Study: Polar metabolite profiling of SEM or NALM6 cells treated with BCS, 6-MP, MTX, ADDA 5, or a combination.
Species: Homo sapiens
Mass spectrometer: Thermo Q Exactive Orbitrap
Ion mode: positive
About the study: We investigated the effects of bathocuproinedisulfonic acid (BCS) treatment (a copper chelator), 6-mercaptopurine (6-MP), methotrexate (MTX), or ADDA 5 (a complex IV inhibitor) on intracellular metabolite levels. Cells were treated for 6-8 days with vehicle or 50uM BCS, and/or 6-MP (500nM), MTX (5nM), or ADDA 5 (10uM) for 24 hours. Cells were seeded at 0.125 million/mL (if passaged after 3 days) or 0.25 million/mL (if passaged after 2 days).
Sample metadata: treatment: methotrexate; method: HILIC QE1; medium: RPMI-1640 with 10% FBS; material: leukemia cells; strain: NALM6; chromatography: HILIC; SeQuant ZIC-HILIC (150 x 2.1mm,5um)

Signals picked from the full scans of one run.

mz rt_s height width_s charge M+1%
141.029 73 8.9e4 19 - -
789.618 73 8.5e4 34 - -
151.021 73 8.3e4 36 - -
165.029 73 5.5e4 13 - -
124.102 75 2.6e5 21 - -
124.071 75 2.3e5 31 - -
124.110 75 1.4e5 15 - -
92.034 75 1.0e5 60 - -
133.079 75 9.1e4 24 - -
179.045 75 8.6e4 18 - -
112.095 75 8.3e4 8 - -
372.237 75 8.2e4 34 - -
166.061 75 7.9e4 26 - -
123.091 75 7.8e4 13 - -
192.138 75 7.8e4 15 - -
415.389 75 7.3e4 11 - -
202.143 75 6.9e4 10 - -
123.040 75 6.6e4 36 - -
213.087 75 6.0e4 11 - -
272.098 75 5.4e4 10 - -
104.107 77 1.8e5 8 - -
140.034 77 9.4e4 54 - -
485.219 77 6.8e4 8 - -
308.167 77 5.8e4 30 - -
78.956 77 5.5e4 13 - -
152.016 78 1.4e5 57 - -
165.065 78 8.0e4 39 - -
79.021 78 6.7e4 16 - -
110.071 80 3.5e5 13 - -
116.082 80 2.2e5 59 - -
143.081 80 1.7e5 24 - -
199.082 80 1.4e5 11 - -
100.050 80 1.4e5 59 - -
194.103 80 1.1e5 35 - -
141.102 80 8.4e4 11 - -
476.394 81 6.4e4 28 - -
124.072 83 2.4e5 31 - -
103.050 83 1.1e5 29 - -
124.731 83 9.3e4 19 - -
193.060 83 9.2e4 24 - -
123.447 83 9.1e4 19 - -
190.108 83 7.6e4 23 - -
132.076 83 7.4e4 11 - -
208.169 83 6.3e4 18 - -
167.045 83 6.0e4 11 - -
167.092 85 6.7e5 56 - -
124.050 85 5.7e5 8 - -
82.052 85 5.5e5 6 - -
124.097 85 2.3e5 16 - -
126.087 85 2.3e5 21 - -
169.072 85 1.4e5 51 - -
204.065 85 9.3e4 18 - -
365.025 85 8.7e4 13 - -
242.174 85 8.4e4 35 - -
210.099 85 6.5e4 13 - -
117.066 86 6.9e5 56 - -
155.092 86 6.5e5 80 - -
138.066 86 6.5e5 57 - -
156.076 86 5.0e5 57 - -
115.050 86 3.7e5 24 - -
113.071 86 3.4e5 74 - -
166.097 86 2.5e5 77 - -
170.092 86 2.5e5 34 - -
142.061 86 2.2e5 75 - -
160.071 86 1.3e5 28 - -
129.065 86 1.2e5 24 - -
206.103 86 9.6e4 29 - -
98.047 86 8.3e4 15 - -
159.076 86 7.6e4 19 - -
191.164 86 7.4e4 18 - -
170.096 86 5.9e4 21 - -
76.039 88 9.3e5 47 - -
122.071 88 6.8e5 54 - -
103.086 88 3.1e5 32 - -
142.097 88 2.8e5 44 - -
172.071 88 1.6e5 23 - -
109.076 88 8.8e4 16 - -
116.107 88 8.4e4 15 - -
187.180 88 6.9e4 19 - -
161.071 88 6.2e4 13 - -
138.055 90 1.2e5 19 - -
313.143 90 8.5e4 39 - -
396.997 91 6.5e4 13 - -
436.222 93 1.9e5 24 - -
154.990 93 1.3e5 28 - -
416.263 93 6.0e4 16 - -
440.943 93 5.7e4 13 - -
181.072 94 1.0e5 16 - -
152.047 94 7.8e4 11 - -
240.180 94 7.2e4 13 - -
158.056 94 7.0e4 11 - -
595.243 96 8.9e4 19 - -
186.196 96 8.3e4 19 - -
193.143 96 8.2e4 11 - -
160.901 96 8.1e4 34 - -
112.095 96 7.8e4 16 - -
237.169 96 7.5e4 57 - -
518.256 98 7.4e5 57 1 34
149.082 98 7.0e5 54 - -
137.082 98 5.6e5 56 - -
74.060 98 3.3e5 69 - -
370.167 98 3.2e5 21 1 29
149.071 98 2.5e5 48 - -
158.092 98 2.0e5 57 - -
126.102 98 1.9e5 11 - -
503.229 98 1.5e5 26 - -
462.361 98 1.2e5 24 - -
164.082 98 1.2e5 36 - -
123.040 98 1.0e5 8 - -
109.063 98 1.0e5 32 - -
162.055 98 1.0e5 29 - -
425.287 98 9.3e4 60 - -
188.128 98 8.9e4 16 - -
126.055 98 8.8e4 15 - -
171.076 98 8.8e4 36 - -
142.122 98 8.8e4 16 - -
192.138 98 8.5e4 18 - -
360.237 98 6.7e4 10 - -
368.424 98 6.6e4 24 - -
123.100 98 6.5e4 16 - -
477.166 98 5.2e4 10 - -
152.082 99 2.4e5 50 - -
209.103 99 1.6e5 23 - -
127.086 99 1.5e5 19 - -
184.108 99 1.3e5 16 - -
139.086 99 1.2e5 18 - -
145.060 99 9.2e4 53 - -
177.113 99 8.2e4 10 - -
95.024 99 8.0e4 21 - -
386.162 101 3.2e5 64 1 28
525.280 101 1.6e5 19 - -
329.112 101 1.5e5 15 - -
305.141 101 1.5e5 24 - -
175.123 101 7.8e4 11 - -
523.254 101 7.5e4 11 - -
186.148 101 7.3e4 10 - -
244.154 101 6.3e4 15 - -
124.050 104 8.2e5 8 - -
82.052 104 5.8e5 8 - -
101.034 104 4.0e5 6 - -
87.055 104 4.0e5 23 - -
144.076 104 3.4e5 54 - -
124.097 104 3.3e5 16 - -
161.082 104 3.2e5 39 - -
165.113 104 2.7e5 39 - -
89.071 104 2.5e5 8 - -
181.108 104 1.8e5 32 - -
220.119 104 1.5e5 37 - -
150.102 104 1.3e5 41 - -
73.076 106 8.9e5 6 - -
112.087 106 6.9e5 18 - -
537.190 106 5.1e5 8 1 45
97.076 106 4.2e5 8 - -
154.097 106 3.7e5 16 - -
884.542 106 3.3e5 8 - -
362.156 106 3.2e5 32 - -
170.092 106 2.9e5 16 - -
110.071 106 2.5e5 15 - -
136.087 106 2.3e5 18 - -
120.065 106 1.9e5 27 - -
151.097 106 1.9e5 32 - -
87.092 106 1.4e5 16 - -
763.531 107 8.9e5 16 - -
789.547 107 7.6e5 14 - -
909.543 107 7.2e5 11 1 63
907.606 107 6.0e5 14 1 49
885.545 107 5.7e5 10 1 57
578.521 107 4.6e5 10 - -
930.424 107 3.6e5 6 - -
271.095 107 3.6e5 13 - -
267.083 107 3.1e5 11 - -
626.520 107 2.8e5 8 - -
431.384 107 2.6e5 13 - -
301.088 107 2.4e5 10 - -
124.095 107 2.3e5 15 - -
286.097 107 2.3e5 11 - -
842.583 107 1.9e5 10 - -
326.105 107 1.2e5 13 - -
170.117 109 1.7e5 10 - -
244.088 109 1.5e5 15 - -
605.549 111 6.0e5 14 1 46
786.525 111 4.3e5 13 - -
943.419 111 4.1e5 8 - -
350.157 111 3.8e5 13 - -
810.524 111 3.7e5 10 - -
901.343 111 3.3e5 8 - -
818.602 112 8.9e5 13 1 60
918.370 112 8.0e5 10 1 56
468.974 112 7.5e5 16 - -
732.339 112 7.4e5 10 - -
682.362 112 7.0e5 8 - -
741.525 112 6.9e5 17 - -
629.549 112 6.9e5 14 - -
691.312 112 6.8e5 11 - -
672.270 112 6.8e5 9 - -
876.557 112 6.6e5 13 - -
885.366 112 6.3e5 8 1 61
603.533 112 6.1e5 14 - -
799.602 112 5.4e5 11 - -
625.518 112 5.4e5 13 - -
852.555 112 4.8e5 11 - -
780.588 112 4.7e5 25 - -
90.064 112 4.4e5 11 - -
378.169 112 4.2e5 29 - -
841.575 112 4.0e5 13 - -
824.649 112 3.9e5 8 - -
283.078 112 3.4e5 37 - -
719.344 112 3.2e5 11 - -
575.502 112 3.0e5 11 - -
128.070 112 2.1e5 11 - -
862.626 114 8.4e5 14 1 61
449.148 114 7.6e5 9 - -
86.950 114 5.6e5 13 - -
89.840 114 4.9e5 13 - -
637.304 114 4.9e5 9 - -
730.571 114 4.8e5 11 - -
438.971 114 4.6e5 6 - -
764.522 114 4.4e5 16 - -
690.505 114 4.1e5 6 - -
520.508 114 3.9e5 8 - -
356.167 114 3.2e5 54 - -
87.174 114 2.8e5 9 - -
89.952 114 2.6e5 8 - -
800.613 115 9.2e5 11 1 50
822.634 115 9.0e5 11 1 50
90.066 115 8.9e5 13 - -
87.511 115 8.8e5 14 - -
221.117 115 8.7e5 8 - -
690.541 115 8.4e5 9 - -
89.842 115 7.8e5 14 - -
716.521 115 7.7e5 16 - -
84.283 115 7.4e5 14 - -
684.202 115 7.3e5 13 1 45
742.535 115 7.3e5 17 1 56
425.010 115 6.9e5 8 - -
87.175 115 6.8e5 14 - -
299.161 115 6.5e5 8 - -
87.623 115 6.4e5 14 - -
466.090 115 6.1e5 6 - -
700.571 115 6.1e5 13 - -
658.290 115 6.0e5 10 - -
84.396 115 5.7e5 13 - -
776.554 115 5.5e5 25 1 61
87.509 115 5.4e5 14 - -
878.569 115 5.3e5 13 - -
740.556 115 5.2e5 13 - -
338.341 115 5.1e5 19 - -
81.618 115 4.9e5 8 - -
501.114 115 4.9e5 8 - -
822.597 115 4.8e5 9 - -
465.343 115 4.6e5 6 - -
478.964 115 4.6e5 8 - -
90.177 115 4.3e5 8 - -
844.651 115 4.2e5 14 - -
87.063 115 4.2e5 8 - -
378.968 115 4.1e5 6 - -
82.955 115 4.1e5 6 - -
297.242 115 4.0e5 8 - -
84.732 115 3.8e5 8 - -
692.295 115 3.6e5 10 - -
778.536 115 2.9e5 8 - -
255.122 117 9.3e5 9 - -
798.597 117 9.1e5 13 - -
650.438 117 8.6e5 11 1 47
453.368 117 8.2e5 11 - -
549.977 117 8.1e5 8 - -
81.506 117 8.0e5 13 - -
689.558 117 7.8e5 16 - -
369.237 117 7.7e5 11 - -
78.174 117 7.4e5 11 - -
760.654 117 7.3e5 11 - -
818.637 117 6.8e5 11 1 48
778.571 117 6.7e5 17 - -
811.666 117 6.6e5 16 - -
293.174 117 6.2e5 11 - -
731.604 117 6.0e5 9 - -
295.190 117 5.9e5 13 - -
502.040 117 5.5e5 14 - -
680.520 117 5.0e5 9 - -
267.195 117 4.9e5 10 - -
733.587 117 4.8e5 9 - -
782.600 117 4.8e5 11 - -
81.504 117 4.7e5 14 - -
502.243 117 4.6e5 29 - -
79.841 117 4.4e5 8 - -
528.307 117 4.4e5 11 - -
78.173 117 4.4e5 11 - -
409.280 117 4.1e5 8 - -
758.599 117 4.0e5 11 - -
676.453 117 3.8e5 10 - -
728.520 117 3.7e5 9 - -
678.469 117 3.6e5 9 - -
313.142 117 3.3e5 13 - -
457.303 117 3.3e5 6 - -
536.503 117 3.0e5 16 - -
150.127 117 2.8e5 24 - -
256.850 117 2.7e5 8 - -
420.331 118 9.2e5 29 - -
380.190 118 8.8e5 8 - -
269.210 118 7.0e5 10 - -
368.264 118 6.7e5 8 - -
336.325 118 6.7e5 16 - -
445.245 118 6.6e5 10 - -
251.200 118 6.4e5 11 - -
331.001 118 5.5e5 8 - -
572.334 118 5.0e5 10 - -
354.336 118 4.9e5 17 - -
401.341 118 4.3e5 8 - -
473.082 118 4.0e5 6 - -
115.075 118 3.6e5 16 - -
554.287 118 3.4e5 8 - -
412.389 118 3.4e5 19 - -
410.373 118 3.4e5 17 - -
666.433 118 3.3e5 9 - -
254.211 120 7.1e5 10 - -
532.083 120 6.4e5 10 - -
255.158 120 6.2e5 13 - -
272.221 120 5.9e5 11 - -
550.349 120 5.7e5 11 - -
378.987 120 5.5e5 10 - -
343.187 120 5.5e5 6 - -
429.085 120 5.3e5 14 - -
223.169 120 4.8e5 11 - -
241.179 120 4.6e5 10 - -
291.252 120 4.5e5 8 - -
159.065 120 4.4e5 6 - -
239.164 120 4.1e5 6 - -
480.308 120 4.0e5 6 - -
428.384 120 2.7e5 25 - -
277.200 122 8.9e5 11 - -
485.357 122 8.4e5 13 - -
352.320 122 7.8e5 19 - -
386.020 122 7.8e5 8 - -
387.192 122 7.2e5 11 - -
195.138 122 6.4e5 11 - -
294.227 122 6.1e5 10 - -
570.355 122 5.8e5 11 - -
482.324 122 5.8e5 16 - -
258.206 122 5.5e5 8 - -
393.122 122 4.9e5 8 - -
300.216 122 4.7e5 13 - -
568.339 122 4.5e5 10 - -
288.253 122 4.4e5 8 - -
524.334 122 4.4e5 13 - -
286.201 122 4.4e5 6 - -
237.184 122 4.2e5 8 - -
307.110 122 3.7e5 6 - -
238.089 122 3.7e5 30 - -
376.095 122 3.6e5 6 - -
448.232 122 3.5e5 11 - -
240.195 122 3.4e5 10 - -
241.143 122 3.3e5 10 - -
123.116 122 2.9e5 14 - -
522.251 122 2.7e5 34 - -
356.013 123 8.1e5 10 - -
163.148 123 8.0e5 11 - -
181.158 123 7.3e5 10 - -
193.158 123 7.1e5 13 - -
279.180 123 6.8e5 8 - -
227.164 123 6.7e5 10 - -
203.062 123 6.4e5 29 - -
310.222 123 6.1e5 10 - -
373.061 123 5.5e5 10 - -
512.123 123 5.1e5 8 - -
276.195 123 4.9e5 22 - -
213.148 123 4.7e5 8 - -
508.375 123 4.5e5 10 - -
121.101 123 4.5e5 10 - -
445.177 123 3.7e5 33 - -
316.211 123 3.4e5 11 - -
233.174 123 3.0e5 6 - -
139.111 123 2.9e5 6 - -
208.169 125 9.4e5 10 - -
546.355 125 8.6e5 14 - -
517.120 125 6.3e5 10 - -
101.059 125 5.4e5 10 - -
235.153 125 4.5e5 8 - -
425.106 125 4.3e5 8 - -
211.132 125 4.0e5 11 - -
650.395 125 3.6e5 10 - -
482.360 125 3.5e5 10 - -
119.085 125 3.1e5 21 - -
172.133 125 3.1e5 16 - -
251.102 126 9.0e5 10 - -
564.358 126 8.2e5 8 - -
536.096 126 7.9e5 10 - -
167.106 126 7.4e5 8 - -
166.159 126 7.1e5 6 - -
247.088 126 6.8e5 29 - -
171.112 126 6.7e5 46 - -
328.109 126 6.4e5 29 - -
444.379 126 5.9e5 27 - -
207.159 126 5.9e5 6 - -
435.042 126 5.7e5 8 - -
394.106 126 5.7e5 6 - -
211.169 126 5.6e5 16 - -
400.243 126 5.4e5 10 - -
608.385 126 5.2e5 11 - -
294.115 126 5.1e5 30 - -
392.028 126 4.5e5 8 - -
